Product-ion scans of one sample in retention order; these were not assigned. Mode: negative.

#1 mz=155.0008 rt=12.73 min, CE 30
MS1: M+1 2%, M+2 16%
58.9834: 2
59.0127: 100
136.9358: 3

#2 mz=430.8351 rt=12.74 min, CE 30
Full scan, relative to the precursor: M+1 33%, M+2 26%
314.8733: 2
412.8247: 100

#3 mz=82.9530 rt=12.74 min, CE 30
66.9581: 4
82.9531: 100

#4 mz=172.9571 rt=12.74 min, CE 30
154.9465: 100
172.9571: 13

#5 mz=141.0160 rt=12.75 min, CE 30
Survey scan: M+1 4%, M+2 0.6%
51.6229: 4
51.7304: 5
52.1919: 4
53.6796: 4
59.0127: 100
64.0495: 4
68.3843: 5
74.4748: 4
77.5177: 4
103.0630: 5
117.1780: 4

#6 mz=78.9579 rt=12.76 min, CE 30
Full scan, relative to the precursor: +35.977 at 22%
78.9125: 1
78.9178: 1
78.9580: 100

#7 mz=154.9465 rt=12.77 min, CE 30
59.0127: 100
136.9358: 3
154.9465: 32

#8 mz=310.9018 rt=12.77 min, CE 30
232.9244: 3
274.8808: 100
292.8914: 55

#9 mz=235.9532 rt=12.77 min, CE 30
61.9873: 100
217.9092: 4

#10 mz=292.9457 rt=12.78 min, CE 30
232.9243: 26
274.8807: 100

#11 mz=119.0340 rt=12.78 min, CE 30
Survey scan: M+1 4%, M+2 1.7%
59.0127: 100
84.8859: 46
87.9951: 42
92.9016: 40

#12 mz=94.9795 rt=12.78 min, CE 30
76.9689: 100
94.9795: 28

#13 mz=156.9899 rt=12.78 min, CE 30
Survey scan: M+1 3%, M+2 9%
59.0127: 100
61.0170: 2

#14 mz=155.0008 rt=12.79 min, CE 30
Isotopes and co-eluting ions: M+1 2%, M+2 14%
58.9834: 2
59.0127: 100
136.9358: 3

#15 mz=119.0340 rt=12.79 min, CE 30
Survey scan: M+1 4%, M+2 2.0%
51.5911: 79
60.1603: 84
74.6145: 91
81.1537: 84
81.2161: 100
94.0286: 96
107.2798: 96
110.7673: 75
114.9935: 98

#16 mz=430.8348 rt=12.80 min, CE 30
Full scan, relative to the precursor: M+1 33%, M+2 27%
314.8731: 2
412.8249: 100

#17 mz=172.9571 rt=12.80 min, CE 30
154.9465: 100
172.9572: 13

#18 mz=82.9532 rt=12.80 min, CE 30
66.9581: 4
82.9531: 100

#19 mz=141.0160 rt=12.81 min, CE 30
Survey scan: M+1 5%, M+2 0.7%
55.9529: 4
59.0127: 100
64.0605: 5
105.0613: 6

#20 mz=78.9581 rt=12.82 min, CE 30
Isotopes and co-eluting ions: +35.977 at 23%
78.9116: 1
78.9178: 1
78.9579: 100
79.0028: 1

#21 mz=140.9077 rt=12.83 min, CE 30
59.0127: 100
61.0686: 3
67.0168: 3
112.9452: 3
116.0029: 4

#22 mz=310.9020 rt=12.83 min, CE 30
232.9240: 2
274.8807: 100
292.8912: 56

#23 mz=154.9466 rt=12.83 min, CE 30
58.9834: 3
59.0127: 100
136.9358: 3
154.9465: 32

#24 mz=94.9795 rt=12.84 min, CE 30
76.9689: 100
94.9795: 27

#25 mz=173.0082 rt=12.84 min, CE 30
154.9465: 100

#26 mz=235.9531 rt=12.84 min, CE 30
61.9872: 100
217.9091: 4

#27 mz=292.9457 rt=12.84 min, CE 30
232.9243: 25
274.8807: 100

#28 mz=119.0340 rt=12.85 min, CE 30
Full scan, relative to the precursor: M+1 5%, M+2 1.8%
56.8086: 100
59.7183: 88
94.0291: 100
94.5378: 90

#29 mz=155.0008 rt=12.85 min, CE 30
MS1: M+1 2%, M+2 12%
59.0127: 100
136.9358: 3

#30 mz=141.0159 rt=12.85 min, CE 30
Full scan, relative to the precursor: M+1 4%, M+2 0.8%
58.9834: 2
59.0127: 100
78.9579: 98

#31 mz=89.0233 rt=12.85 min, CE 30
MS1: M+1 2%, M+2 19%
71.0125: 2
87.0078: 2
89.0233: 100

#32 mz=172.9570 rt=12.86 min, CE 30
154.9465: 100
172.9571: 12

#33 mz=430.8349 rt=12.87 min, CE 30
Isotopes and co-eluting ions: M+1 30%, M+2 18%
412.8247: 100

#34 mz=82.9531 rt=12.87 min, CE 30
66.9582: 4
82.9531: 100

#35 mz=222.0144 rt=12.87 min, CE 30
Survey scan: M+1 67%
59.0127: 2
78.9579: 51
140.0108: 100

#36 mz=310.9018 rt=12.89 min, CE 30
232.9244: 2
274.8809: 100
292.8914: 58

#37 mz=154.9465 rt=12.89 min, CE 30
59.0127: 100
136.9358: 3
154.9465: 31

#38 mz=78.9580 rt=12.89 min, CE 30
78.9126: 1
78.9580: 100

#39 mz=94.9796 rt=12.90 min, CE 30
76.9252: 2
76.9690: 100
94.9796: 28

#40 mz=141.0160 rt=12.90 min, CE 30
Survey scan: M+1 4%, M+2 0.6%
59.0127: 24
78.9580: 100

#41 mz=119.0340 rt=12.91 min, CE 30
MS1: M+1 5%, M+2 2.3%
50.0028: 83
60.7631: 84
71.4874: 71
77.2448: 73
89.3977: 73
94.0289: 100
101.9597: 83
112.7731: 73

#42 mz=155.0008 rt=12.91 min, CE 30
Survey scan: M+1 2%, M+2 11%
59.0127: 100
136.9359: 3

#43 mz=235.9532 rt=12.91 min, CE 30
61.9872: 100
217.9097: 4

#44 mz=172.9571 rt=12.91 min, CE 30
154.9465: 100
172.9572: 14

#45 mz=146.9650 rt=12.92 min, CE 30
50.3700: 2
57.8580: 2
61.0893: 2
61.9873: 100
75.7045: 2
76.4986: 2
77.8037: 2
94.3371: 3
94.6721: 2
117.6213: 2

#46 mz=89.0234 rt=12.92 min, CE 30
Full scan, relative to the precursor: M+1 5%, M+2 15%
71.0127: 2
87.0077: 2
89.0234: 100

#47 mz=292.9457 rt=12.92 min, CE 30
232.9244: 24
274.8808: 100

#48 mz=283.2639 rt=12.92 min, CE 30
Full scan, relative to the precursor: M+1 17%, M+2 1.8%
201.0250: 1
283.2642: 100

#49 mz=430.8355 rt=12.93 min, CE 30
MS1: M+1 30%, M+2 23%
412.8248: 100

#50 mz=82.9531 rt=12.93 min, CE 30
66.9581: 4
82.9531: 100

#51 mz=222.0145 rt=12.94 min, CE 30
59.0127: 4
78.9580: 54
140.0109: 100
141.0160: 4

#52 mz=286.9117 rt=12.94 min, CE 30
232.9244: 100

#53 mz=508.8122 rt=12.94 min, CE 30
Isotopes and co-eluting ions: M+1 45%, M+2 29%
227.0332: 1
412.8249: 6
472.7927: 1
490.8019: 37
508.8125: 100

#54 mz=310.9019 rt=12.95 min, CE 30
232.9245: 2
274.8808: 100
292.8913: 56

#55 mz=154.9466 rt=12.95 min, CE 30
59.0128: 100
136.9358: 3
154.9464: 29

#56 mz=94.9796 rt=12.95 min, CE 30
76.9689: 100
94.9795: 28

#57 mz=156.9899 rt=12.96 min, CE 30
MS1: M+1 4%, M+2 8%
59.0127: 100
61.0170: 3

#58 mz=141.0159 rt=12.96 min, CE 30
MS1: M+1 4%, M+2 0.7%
59.0127: 100
78.9580: 68

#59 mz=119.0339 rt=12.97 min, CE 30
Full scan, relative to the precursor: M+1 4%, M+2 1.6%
57.4926: 46
61.9872: 75
63.2029: 57
85.8822: 59
92.8116: 59
93.4006: 54
94.0287: 100
101.1515: 53
106.7949: 45

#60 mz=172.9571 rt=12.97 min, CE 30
154.9465: 100
172.9572: 13

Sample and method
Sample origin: Mus musculus
Instrument: Thermo Q Exactive HF-X Orbitrap
Sample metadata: material: Liver; extract: acetonitrile/methanol/water 4/4/2; genotype: hepatic Pptc7 knockout; method: HILIC negative mode; treatment: fasting 18 h
Dataset: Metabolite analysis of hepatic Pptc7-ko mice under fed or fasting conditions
